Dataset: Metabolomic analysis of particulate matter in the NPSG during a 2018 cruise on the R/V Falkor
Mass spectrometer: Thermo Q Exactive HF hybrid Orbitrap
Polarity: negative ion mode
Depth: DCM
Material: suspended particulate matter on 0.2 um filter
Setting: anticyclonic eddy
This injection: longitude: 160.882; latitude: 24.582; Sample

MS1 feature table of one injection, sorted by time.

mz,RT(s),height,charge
138.066,234,1.5e5,-
108.019,234,1.5e5,-
231.124,234,1.5e5,-
82.040,235,4.7e5,-
92.024,235,3.7e5,-
68.013,235,3.7e5,-
163.062,235,2.6e5,-
124.051,235,2.0e5,-
186.078,235,1.7e5,-
122.035,235,1.4e5,-
235.082,236,1.3e5,-
215.165,236,1.1e5,-
100.039,236,1.1e5,-
244.127,236,8.9e4,-
277.166,237,1.4e5,-
122.966,237,1.1e5,-
166.050,237,1.1e5,-
285.135,238,1.4e5,-
60.978,238,1.4e5,-
200.173,238,1.2e5,-
93.000,239,5.5e5,-
101.023,239,1.3e5,-
84.950,239,9.4e4,-
114.935,240,6.2e5,-
61.017,240,4.3e5,-
169.086,240,1.1e5,-
117.091,241,8.9e4,-
247.082,241,8.8e4,-
61.009,242,1.8e5,-
290.133,242,1.0e5,-
60.870,243,5.4e5,-
339.904,243,5.0e5,-
60.958,243,2.0e5,-
101.034,243,1.6e5,-
319.140,243,1.4e5,-
137.940,243,1.3e5,-
331.140,243,1.2e5,-
61.001,244,6.6e5,-
180.093,244,2.1e5,-
198.078,244,1.0e5,-
178.080,245,1.7e5,-
389.182,245,1.5e5,-
61.009,246,1.9e5,-
257.140,246,1.3e5,-
134.960,247,1.2e5,-
155.071,248,2.0e5,-
65.013,249,4.2e5,-
68.013,249,3.5e5,-
92.024,249,3.2e5,-
95.024,249,2.2e5,-
363.167,249,1.8e5,-
107.024,249,1.7e5,-
80.916,249,1.4e5,-
235.082,249,1.3e5,-
111.044,249,1.0e5,-
147.066,249,9.1e4,-
61.027,249,2.7e5,-
227.346,249,2.0e5,-
163.062,249,1.2e5,-
245.139,249,1.2e5,-
123.044,249,9.5e4,-
199.134,249,9.5e4,-
180.090,249,9.3e4,-
301.129,250,1.4e5,-
84.008,250,1.2e5,-
227.201,250,1.2e5,-
293.161,250,8.6e4,-
560.876,251,2.0e5,-
193.066,251,9.4e4,-
115.075,252,3.5e5,-
61.011,252,1.3e5,-
290.133,252,1.2e5,-
349.187,253,1.1e5,-
61.004,254,1.6e5,-
217.071,254,1.3e5,-
117.091,254,1.2e5,-
122.966,254,1.2e5,-
162.959,254,9.0e4,-
231.123,255,1.1e5,-
82.040,256,3.8e5,-
114.018,256,1.8e5,-
405.213,256,1.4e5,-
373.187,256,1.4e5,-
205.159,256,1.2e5,-
65.997,257,3.1e5,-
260.122,257,1.3e5,-
278.133,258,1.3e5,-
203.056,258,8.9e4,-
61.027,259,2.8e5,-
363.166,259,1.7e5,-
301.166,260,1.4e5,-
124.998,260,1.3e5,-
165.019,260,1.4e5,-
119.034,261,1.4e5,-
249.098,261,1.1e5,-
261.134,262,1.6e5,-
227.201,262,1.2e5,-
111.044,262,1.2e5,-
285.135,262,9.5e4,-
103.039,262,9.2e4,-
83.049,263,1.7e5,-
80.916,263,1.4e5,-
277.166,264,1.3e5,-
157.015,264,1.2e5,-
243.087,264,1.1e5,-
125.060,264,8.5e4,-
349.187,265,1.5e5,-
260.122,265,9.9e4,-
214.080,265,9.2e4,-
246.930,265,8.3e4,-
319.140,267,1.3e5,-
72.992,267,1.1e5,-
205.159,267,1.1e5,-
111.019,268,1.3e5,-
200.173,269,1.6e5,-
261.098,269,1.3e5,-
124.051,269,1.2e5,-
100.039,269,9.1e4,-
105.045,270,4.3e5,-
133.051,270,2.5e5,-
147.066,270,2.2e5,-
199.097,270,1.2e5,-
199.061,270,9.8e4,-
345.156,271,1.4e5,-
103.039,272,1.3e5,-
119.034,274,1.4e5,-
227.092,274,1.3e5,-
243.088,274,1.1e5,-
146.965,275,6.1e5,-
65.013,275,4.2e5,-
110.035,275,2.4e5,-
227.342,275,2.3e5,-
186.078,275,2.1e5,-
99.019,275,1.5e5,-
199.134,276,1.3e5,-
84.008,278,1.5e5,-
153.091,278,1.0e5,-
123.044,278,9.2e4,-
235.954,279,1.7e5,-
63.991,279,1.6e5,-
283.119,279,1.2e5,-
301.166,281,7.1e4,-
118.040,282,2.6e5,-
171.067,282,2.2e5,-
80.916,282,1.0e5,-
61.998,283,1.5e5,-
134.960,283,1.2e5,-
247.119,284,1.7e5,-
243.087,284,1.3e5,-
128.034,285,1.3e5,-
227.201,285,1.2e5,-
325.184,285,1.0e5,-
219.124,286,1.4e5,-
205.159,286,9.9e4,-
83.049,287,1.6e5,-
319.140,288,9.8e4,-
147.066,289,1.8e5,-
60.979,289,1.6e5,-
90.970,289,1.5e5,-
77.968,289,1.0e5,-
249.098,289,7.8e4,-
60.974,290,1.5e5,-
61.037,291,1.5e5,-
261.098,291,1.1e5,-
246.930,292,1.1e5,-
61.009,292,1.9e5,-
301.166,292,1.6e5,-
60.979,292,1.6e5,-
363.167,292,1.4e5,-
157.086,292,1.4e5,-
299.150,292,1.1e5,-
101.023,293,1.5e5,-
92.024,294,6.9e5,-
65.013,294,5.6e5,-
105.045,294,4.8e5,-
148.051,294,4.0e5,-
136.051,294,3.9e5,-
134.035,294,3.7e5,-
61.027,294,3.1e5,-
111.055,294,2.9e5,-
110.035,294,2.4e5,-
186.078,294,2.1e5,-
227.342,294,2.1e5,-
125.034,294,1.5e5,-
108.055,294,1.5e5,-
93.008,294,1.4e5,-
100.039,294,1.4e5,-
108.019,294,1.4e5,-
137.939,294,1.3e5,-
345.156,294,1.0e5,-
135.944,295,3.5e5,-
60.974,295,1.8e5,-
114.935,296,6.0e5,-
68.013,296,5.5e5,-
82.029,296,5.3e5,-
138.066,296,2.3e5,-
199.134,296,1.4e5,-
301.129,296,1.2e5,-
127.075,296,1.2e5,-
82.040,297,5.1e5,-
